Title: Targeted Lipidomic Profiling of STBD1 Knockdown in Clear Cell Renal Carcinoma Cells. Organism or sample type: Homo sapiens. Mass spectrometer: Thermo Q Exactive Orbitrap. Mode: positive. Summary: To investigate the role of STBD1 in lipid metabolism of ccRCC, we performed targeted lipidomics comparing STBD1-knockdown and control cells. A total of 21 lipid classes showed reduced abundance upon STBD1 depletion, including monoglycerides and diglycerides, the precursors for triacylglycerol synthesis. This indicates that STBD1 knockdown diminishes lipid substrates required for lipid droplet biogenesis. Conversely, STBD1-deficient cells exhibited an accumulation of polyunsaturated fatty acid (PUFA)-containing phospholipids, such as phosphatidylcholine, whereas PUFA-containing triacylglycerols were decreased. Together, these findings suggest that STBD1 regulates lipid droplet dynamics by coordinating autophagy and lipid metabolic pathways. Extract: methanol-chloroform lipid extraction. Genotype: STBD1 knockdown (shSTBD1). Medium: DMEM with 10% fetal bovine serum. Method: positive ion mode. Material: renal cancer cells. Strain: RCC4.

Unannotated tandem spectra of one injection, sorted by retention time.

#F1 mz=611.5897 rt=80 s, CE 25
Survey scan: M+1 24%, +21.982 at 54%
(310.291 100)
(611.592 84)
(284.295 12)
(411.364 7)
(260.092 7)
(127.098 6)
(296.698 6)
(117.881 6)

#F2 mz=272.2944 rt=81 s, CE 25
(272.295 100)
(254.249 14)
(214.006 5)
(113.088 1)
(149.174 1)

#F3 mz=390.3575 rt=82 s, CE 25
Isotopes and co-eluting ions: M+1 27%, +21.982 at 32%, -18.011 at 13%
(390.358 100)
(328.321 16)
(284.294 5)
(381.925 1)
(189.858 1)

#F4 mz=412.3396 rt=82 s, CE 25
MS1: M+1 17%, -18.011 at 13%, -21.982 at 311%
(412.340 100)
(380.386 4)
(303.840 3)
(268.940 3)
(226.833 3)
(90.866 3)

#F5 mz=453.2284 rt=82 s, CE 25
(102.128 100)
(453.233 13)
(297.182 6)
(258.867 5)
(338.833 5)
(166.839 5)
(381.685 4)

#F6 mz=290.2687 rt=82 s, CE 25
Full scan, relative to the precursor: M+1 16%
(290.268 100)
(242.248 11)
(91.054 6)
(122.081 6)
(88.105 2)

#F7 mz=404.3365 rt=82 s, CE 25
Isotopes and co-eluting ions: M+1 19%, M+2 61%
(186.186 100)
(246.207 65)
(262.202 51)
(342.335 28)
(244.191 25)
(85.080 22)
(105.055 22)

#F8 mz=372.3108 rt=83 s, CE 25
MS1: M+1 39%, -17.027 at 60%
(85.029 100)
(372.307 66)
(313.236 15)
(310.309 12)
(85.965 9)

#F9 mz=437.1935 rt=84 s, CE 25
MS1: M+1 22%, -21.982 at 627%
(437.194 100)
(303.121 1)

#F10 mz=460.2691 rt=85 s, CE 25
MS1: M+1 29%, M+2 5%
(119.086 100)
(135.081 24)
(415.211 6)
(281.139 4)
(129.055 4)
(147.065 3)

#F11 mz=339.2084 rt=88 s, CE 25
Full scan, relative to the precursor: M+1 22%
(283.146 100)
(227.083 32)
(339.210 9)
(283.114 3)
(109.101 2)
(83.086 2)

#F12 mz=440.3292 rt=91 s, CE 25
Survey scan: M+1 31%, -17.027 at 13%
(102.128 100)
(119.087 11)
(89.060 11)
(239.047 8)

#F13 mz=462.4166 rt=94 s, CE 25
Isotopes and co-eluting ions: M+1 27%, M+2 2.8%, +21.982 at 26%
(462.415 100)
(356.352 19)
(400.378 9)
(312.327 4)
(119.086 2)

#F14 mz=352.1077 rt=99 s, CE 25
(102.128 100)
(97.482 29)
(204.502 14)

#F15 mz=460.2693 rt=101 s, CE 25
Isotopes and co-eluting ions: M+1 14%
(119.086 100)
(135.080 32)
(281.140 8)
(415.213 6)
(306.125 5)
(160.928 4)

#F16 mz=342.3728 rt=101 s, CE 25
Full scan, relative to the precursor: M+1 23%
(342.373 100)
(97.481 2)
(164.930 1)

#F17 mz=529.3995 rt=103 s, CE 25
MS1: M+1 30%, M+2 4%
(184.074 100)
(86.097 3)
(529.401 2)

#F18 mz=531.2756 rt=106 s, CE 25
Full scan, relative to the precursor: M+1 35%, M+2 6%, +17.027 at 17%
(119.086 100)
(133.065 13)
(184.073 8)
(104.108 5)
(185.077 3)
(186.078 2)
(91.055 2)

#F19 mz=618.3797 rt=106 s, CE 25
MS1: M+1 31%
(88.113 100)
(119.086 3)

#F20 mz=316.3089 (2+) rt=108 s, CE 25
(492.475 100)
(140.143 47)
(316.310 34)
(493.477 23)
(266.893 11)
(97.484 5)
(450.428 3)
(295.285 3)
(364.671 2)
(169.147 2)
(247.139 2)
(302.606 2)
(216.375 2)
(111.460 2)

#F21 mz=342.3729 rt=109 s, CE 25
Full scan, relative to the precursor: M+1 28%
(342.373 100)
(283.263 2)
(85.029 1)
(174.185 1)

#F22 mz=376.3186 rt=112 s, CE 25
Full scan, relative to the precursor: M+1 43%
(376.319 100)
(229.145 2)
(160.081 2)
(98.044 2)

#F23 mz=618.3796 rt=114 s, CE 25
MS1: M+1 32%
(88.113 100)
(119.086 5)

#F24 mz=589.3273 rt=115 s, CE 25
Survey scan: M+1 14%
(531.316 100)
(470.262 62)
(580.952 61)
(236.251 51)
(174.157 45)
(279.178 44)
(150.089 42)

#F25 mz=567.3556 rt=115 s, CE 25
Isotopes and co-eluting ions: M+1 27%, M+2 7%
(104.108 100)
(508.282 25)
(86.097 15)
(567.354 14)
(162.956 2)

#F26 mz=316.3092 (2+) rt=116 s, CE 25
(492.475 100)
(140.144 44)
(316.312 37)
(266.892 18)
(493.479 17)
(97.484 8)
(200.570 5)
(183.310 5)
(93.382 5)
(76.591 5)
(82.801 4)

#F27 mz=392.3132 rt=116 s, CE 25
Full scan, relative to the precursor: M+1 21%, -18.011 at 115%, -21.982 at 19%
(262.178 100)
(392.313 27)
(81.019 20)
(192.137 11)
(276.194 10)
(94.027 7)
(88.962 6)

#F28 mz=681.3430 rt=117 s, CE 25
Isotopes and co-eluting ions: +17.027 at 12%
(324.047 100)
(114.019 99)
(131.840 93)
(203.873 93)
(282.288 89)
(279.834 88)
(103.965 79)

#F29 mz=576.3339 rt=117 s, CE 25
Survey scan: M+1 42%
(119.086 100)
(263.128 16)
(133.065 14)
(356.925 5)
(377.356 5)
(260.944 5)

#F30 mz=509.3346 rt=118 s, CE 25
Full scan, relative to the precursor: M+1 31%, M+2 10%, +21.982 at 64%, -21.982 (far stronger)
(466.292 100)
(448.283 20)
(509.336 19)
(346.335 11)
(368.289 9)
(120.966 6)
(195.003 4)
(386.326 4)
(145.999 2)
(313.206 2)
(164.009 2)
(270.801 2)
(88.040 2)

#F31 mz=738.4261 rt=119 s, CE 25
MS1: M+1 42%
(102.128 100)

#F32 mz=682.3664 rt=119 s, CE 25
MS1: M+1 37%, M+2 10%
(581.245 100)
(637.306 80)
(525.182 35)
(682.359 7)
(344.943 7)
(346.256 6)
(241.075 6)
(388.688 6)
(337.027 6)
(203.235 5)
(141.088 5)

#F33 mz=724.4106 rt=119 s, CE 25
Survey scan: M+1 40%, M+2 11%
(88.113 100)
(97.483 4)

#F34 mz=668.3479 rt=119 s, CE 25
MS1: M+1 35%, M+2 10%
(581.243 100)
(637.306 86)
(525.183 24)
(393.087 7)
(520.867 3)
(83.050 2)
(95.067 2)
(132.044 2)

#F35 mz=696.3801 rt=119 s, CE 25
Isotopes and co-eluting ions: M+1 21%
(580.961 100)
(637.303 76)
(581.240 55)
(401.046 48)
(238.157 45)
(122.038 45)
(428.432 43)
(304.366 43)
(472.674 40)
(325.110 39)

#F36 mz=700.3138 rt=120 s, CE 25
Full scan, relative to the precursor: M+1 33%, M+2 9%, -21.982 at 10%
(659.289 100)
(165.827 5)
(132.168 5)
(659.184 5)
(221.136 4)
(645.974 4)
(250.871 4)
(512.491 4)

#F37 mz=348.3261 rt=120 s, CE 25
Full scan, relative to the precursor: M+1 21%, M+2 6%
(348.326 100)
(221.782 2)
(92.044 1)

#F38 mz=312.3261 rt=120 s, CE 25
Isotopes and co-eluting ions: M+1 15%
(312.326 100)
(192.094 2)

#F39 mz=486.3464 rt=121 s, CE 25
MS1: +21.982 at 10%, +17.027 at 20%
(345.327 100)
(480.898 16)
(328.766 14)
(480.829 14)
(278.890 13)
(284.013 13)
(166.994 12)

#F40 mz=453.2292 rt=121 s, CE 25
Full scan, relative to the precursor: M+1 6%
(102.128 100)
(329.101 6)
(241.022 5)

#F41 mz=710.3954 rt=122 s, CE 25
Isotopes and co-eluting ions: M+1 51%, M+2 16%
(97.482 100)
(524.067 44)
(85.266 42)
(541.791 41)

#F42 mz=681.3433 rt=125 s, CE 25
(97.481 100)
(112.691 68)
(135.801 66)
(122.021 65)
(76.137 63)
(410.748 59)
(157.264 59)
(191.345 55)

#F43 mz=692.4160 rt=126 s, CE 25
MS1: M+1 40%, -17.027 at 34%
(119.086 100)
(184.074 59)
(133.065 29)
(239.185 16)
(665.594 16)
(387.263 16)
(418.427 14)
(111.044 13)

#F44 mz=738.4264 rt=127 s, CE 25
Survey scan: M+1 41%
(102.128 100)

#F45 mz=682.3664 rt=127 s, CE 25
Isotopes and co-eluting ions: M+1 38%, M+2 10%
(637.303 100)
(581.245 91)
(525.180 37)
(680.777 19)

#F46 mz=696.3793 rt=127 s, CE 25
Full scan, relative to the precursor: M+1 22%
(581.240 100)
(176.045 77)
(494.928 77)
(575.264 76)
(189.099 73)
(343.998 71)
(101.942 68)
(268.147 68)
(176.903 67)

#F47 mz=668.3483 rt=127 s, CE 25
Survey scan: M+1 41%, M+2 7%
(581.245 100)
(637.307 66)
(580.901 28)
(644.761 9)
(525.176 9)

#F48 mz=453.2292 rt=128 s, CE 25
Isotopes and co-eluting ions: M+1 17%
(102.128 100)
(316.870 6)
(97.483 6)
(300.482 4)
(187.645 4)

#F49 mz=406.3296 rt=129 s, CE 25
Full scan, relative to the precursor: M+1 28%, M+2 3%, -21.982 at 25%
(360.324 100)
(406.328 88)
(259.210 10)
(329.973 9)

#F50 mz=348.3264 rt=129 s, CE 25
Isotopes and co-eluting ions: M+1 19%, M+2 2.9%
(348.326 100)
(283.748 4)
(271.125 4)

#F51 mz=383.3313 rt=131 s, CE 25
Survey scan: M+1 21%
(383.329 100)
(135.119 6)
(90.935 6)

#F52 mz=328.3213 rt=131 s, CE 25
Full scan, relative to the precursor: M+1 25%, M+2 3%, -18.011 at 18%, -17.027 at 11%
(310.311 100)
(328.320 55)
(311.350 33)
(311.317 9)
(119.960 9)

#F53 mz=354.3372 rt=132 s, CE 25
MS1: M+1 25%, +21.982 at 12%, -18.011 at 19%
(336.326 100)
(354.336 59)
(330.919 10)
(271.836 7)
(336.290 7)
(137.000 6)

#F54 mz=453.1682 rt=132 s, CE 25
(102.128 100)
(453.168 14)
(316.871 4)
(152.896 3)
(261.249 3)
(122.999 3)

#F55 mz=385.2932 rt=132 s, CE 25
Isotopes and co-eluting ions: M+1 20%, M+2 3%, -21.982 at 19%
(385.293 100)
(316.869 14)
(266.895 11)
(129.904 8)
(133.969 8)
(104.119 7)

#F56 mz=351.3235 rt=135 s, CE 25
(351.323 100)
(102.128 11)
(178.933 3)
(304.274 2)

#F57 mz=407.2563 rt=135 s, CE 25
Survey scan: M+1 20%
(127.016 100)
(165.031 84)
(407.257 73)
(183.042 20)
(361.328 16)
(256.809 8)
(80.107 8)
(289.040 7)

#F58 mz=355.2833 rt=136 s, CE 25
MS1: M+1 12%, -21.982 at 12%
(355.282 100)
(337.329 29)
(95.086 11)
(137.862 9)

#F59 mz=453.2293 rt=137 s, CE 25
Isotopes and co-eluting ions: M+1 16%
(102.128 100)
(316.872 5)
(143.070 5)
(198.990 4)

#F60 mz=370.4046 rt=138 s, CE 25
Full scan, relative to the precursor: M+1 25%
(370.405 100)
(97.481 4)
(192.494 2)
(93.858 2)
